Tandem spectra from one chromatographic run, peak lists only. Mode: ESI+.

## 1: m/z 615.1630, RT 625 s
223.082	263
259.206	209
283.050	198
339.289	175
355.071	191
356.073	332
357.068	999
358.069	748
359.067	826
360.067	256

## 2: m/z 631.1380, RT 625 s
630.436	5
630.473	7
630.574	5
631.049	6
631.114	999
631.189	14
631.438	133
631.491	8
631.560	16

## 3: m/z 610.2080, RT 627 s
221.085	233
222.086	54
281.051	172
282.052	50
355.070	999
356.071	351
357.068	211
358.069	44
400.984	41
415.036	63

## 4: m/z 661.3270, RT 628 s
473.232	41
515.244	306
516.247	126
547.269	78
551.326	52
575.265	999
576.268	425
577.272	88
601.280	74
607.390	83

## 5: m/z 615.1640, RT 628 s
221.083	155
222.085	135
223.082	271
283.051	190
355.067	223
356.069	284
357.069	999
358.067	714
359.067	977
360.068	289

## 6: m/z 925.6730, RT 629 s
925.549	11
925.641	999
925.733	27

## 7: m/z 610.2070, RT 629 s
221.085	227
222.085	51
281.051	174
282.051	44
355.070	999
356.070	351
357.068	208
358.068	45
400.985	43
415.037	67

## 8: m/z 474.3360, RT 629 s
307.111	202
363.174	999
364.173	193
419.233	325

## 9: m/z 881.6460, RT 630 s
881.513	11
881.615	999
881.707	28

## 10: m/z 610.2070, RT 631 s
221.084	230
222.085	52
281.051	177
282.051	49
355.070	999
356.070	360
357.068	219
358.069	44
400.984	42
415.036	72

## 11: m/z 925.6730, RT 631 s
839.596	999

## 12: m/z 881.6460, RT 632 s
881.469	5
881.538	9
881.615	999
881.706	25

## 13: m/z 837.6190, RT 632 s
613.478	999

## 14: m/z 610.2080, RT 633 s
221.085	232
222.085	50
281.051	170
282.051	50
355.070	999
356.071	350
357.068	213
358.067	49
400.984	40
415.036	64

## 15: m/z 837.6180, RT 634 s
613.479	999

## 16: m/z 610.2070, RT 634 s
221.085	230
222.085	51
281.051	166
282.051	44
355.070	999
356.071	344
357.069	218
358.068	42
400.985	42
415.037	67

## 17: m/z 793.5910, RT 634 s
184.074	916
778.536	999
779.541	328

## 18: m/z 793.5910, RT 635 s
184.074	892
778.537	999
779.540	293

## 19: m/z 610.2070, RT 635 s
221.085	225
222.086	52
281.051	169
282.052	51
355.070	999
356.070	350
357.068	225
358.068	46
400.984	41
415.037	65

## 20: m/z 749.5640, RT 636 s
749.455	10
749.538	999
749.621	28

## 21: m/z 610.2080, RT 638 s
221.085	229
222.087	51
281.051	175
282.051	50
355.070	999
356.071	348
357.069	216
358.068	45
415.037	67
489.054	40

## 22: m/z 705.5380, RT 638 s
607.390	858
663.454	999

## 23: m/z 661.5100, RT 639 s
495.269	171
551.329	566
552.333	175
607.391	999
608.397	386

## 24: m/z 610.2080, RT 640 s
221.085	215
222.085	49
281.052	163
282.052	45
355.071	999
356.071	350
357.068	205
358.070	46
371.102	41
415.037	61

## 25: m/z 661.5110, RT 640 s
495.267	169
551.329	591
552.329	217
575.269	233
607.390	999
608.392	470

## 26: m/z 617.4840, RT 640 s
616.141	34
617.138	176
617.384	7
617.460	999
617.534	31

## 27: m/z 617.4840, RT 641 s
616.140	42
616.564	6
617.138	210
617.394	7
617.460	999
617.533	32

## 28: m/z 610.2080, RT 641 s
221.085	237
222.086	52
281.051	176
282.053	48
355.070	999
356.071	343
357.069	209
358.069	44
371.101	44
415.037	69

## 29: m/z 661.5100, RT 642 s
495.264	168
547.272	119
551.329	662
552.333	164
575.263	363
576.268	154
607.390	999
608.394	360
619.471	65
620.472	69

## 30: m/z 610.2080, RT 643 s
221.085	230
222.085	51
281.051	175
282.052	50
355.070	999
356.071	349
357.069	217
358.069	42
400.985	42
415.037	64

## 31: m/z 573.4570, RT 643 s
221.085	271
266.999	148
281.051	172
355.070	999
533.454	310
534.455	144

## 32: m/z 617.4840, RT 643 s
616.139	101
616.454	10
616.496	11
616.554	14
617.138	486
617.329	13
617.390	17
617.459	999
617.526	18
617.569	37

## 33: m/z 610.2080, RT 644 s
221.085	233
222.085	52
281.051	170
282.052	48
355.070	999
356.071	342
357.068	224
358.068	43
400.985	44
415.037	73

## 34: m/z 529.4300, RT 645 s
105.001	618
487.228	999
488.235	707
489.304	429
512.477	648

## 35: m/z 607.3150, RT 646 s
221.085	210
281.051	164
355.070	999
356.070	213
371.102	40
400.984	45
415.037	71
489.055	43
547.271	41
577.127	36

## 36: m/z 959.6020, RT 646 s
958.558	8
959.475	9
959.570	999
959.666	30
959.733	6

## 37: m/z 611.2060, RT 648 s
221.085	247
222.085	77
281.051	179
282.052	63
355.070	999
356.071	500
357.069	330
358.069	73
415.037	66
595.472	58

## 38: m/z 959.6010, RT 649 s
681.344	999

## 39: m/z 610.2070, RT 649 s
221.084	233
222.086	48
281.051	164
282.052	49
335.258	61
355.070	999
356.070	339
357.068	217
415.037	70
595.472	79

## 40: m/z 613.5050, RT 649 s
259.206	313
261.221	432
333.241	354
335.258	926
337.273	480
356.070	340
357.068	745
358.069	539
595.471	999
596.473	417

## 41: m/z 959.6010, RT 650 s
681.347	999

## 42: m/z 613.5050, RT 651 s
259.206	330
261.221	440
333.242	331
335.258	999
337.273	487
356.072	297
357.068	522
358.069	306
595.471	973
596.474	414

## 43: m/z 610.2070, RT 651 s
221.085	225
261.222	56
281.051	177
335.258	119
337.274	66
355.070	999
356.071	350
357.069	220
415.038	78
595.473	153

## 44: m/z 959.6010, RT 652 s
959.462	9
959.569	999
959.668	25

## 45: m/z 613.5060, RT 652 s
261.222	261
335.259	547
337.273	264
355.071	333
356.070	566
357.067	999
358.067	667
359.065	264
595.473	648
596.479	317

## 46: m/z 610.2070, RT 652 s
221.085	242
222.085	50
266.999	40
281.051	178
282.051	52
355.070	999
356.071	360
357.068	216
358.069	46
415.037	73

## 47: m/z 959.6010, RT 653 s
681.344	999

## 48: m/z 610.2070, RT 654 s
221.085	231
222.085	48
281.051	181
282.052	50
355.070	999
356.070	379
357.068	213
358.068	43
371.101	45
415.037	64

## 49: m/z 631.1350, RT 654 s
591.553	509
613.476	873
614.479	488
615.506	467
629.446	999

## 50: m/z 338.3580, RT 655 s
256.264	999
257.267	175

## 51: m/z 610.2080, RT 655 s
221.085	234
222.085	46
281.051	166
282.051	49
355.070	999
356.070	336
357.067	215
358.067	42
371.102	43
415.036	63

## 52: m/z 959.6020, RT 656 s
681.344	999

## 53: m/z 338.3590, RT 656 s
256.264	999
257.267	189

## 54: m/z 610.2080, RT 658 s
221.085	210
222.086	50
281.052	157
282.051	51
355.070	999
356.071	353
357.068	207
358.069	44
415.036	69
489.057	39

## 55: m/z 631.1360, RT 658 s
283.268	80
503.245	999
504.247	301
545.352	58
589.485	61
590.538	64
591.420	77
613.478	145
614.481	82
629.572	79

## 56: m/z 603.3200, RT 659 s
489.264	33
517.260	999
518.262	378
519.266	69
547.268	125

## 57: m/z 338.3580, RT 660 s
83.087	70
95.087	34
97.102	67
149.134	46
256.264	999
257.265	182
298.311	60
303.304	93
321.316	100
322.319	40

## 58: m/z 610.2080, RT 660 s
221.085	229
222.086	57
281.051	180
282.051	57
355.070	999
356.071	358
357.068	207
371.101	40
400.984	41
415.037	68

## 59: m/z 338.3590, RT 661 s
83.086	65
97.102	76
111.117	63
114.093	62
135.118	66
256.264	999
257.267	195
298.312	86
303.305	122
321.314	196

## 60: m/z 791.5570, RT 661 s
184.073	999

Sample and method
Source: Camellia sinensis
Material: green tea
Dataset: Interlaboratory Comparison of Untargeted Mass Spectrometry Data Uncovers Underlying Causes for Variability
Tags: natural products, green tea, comparison
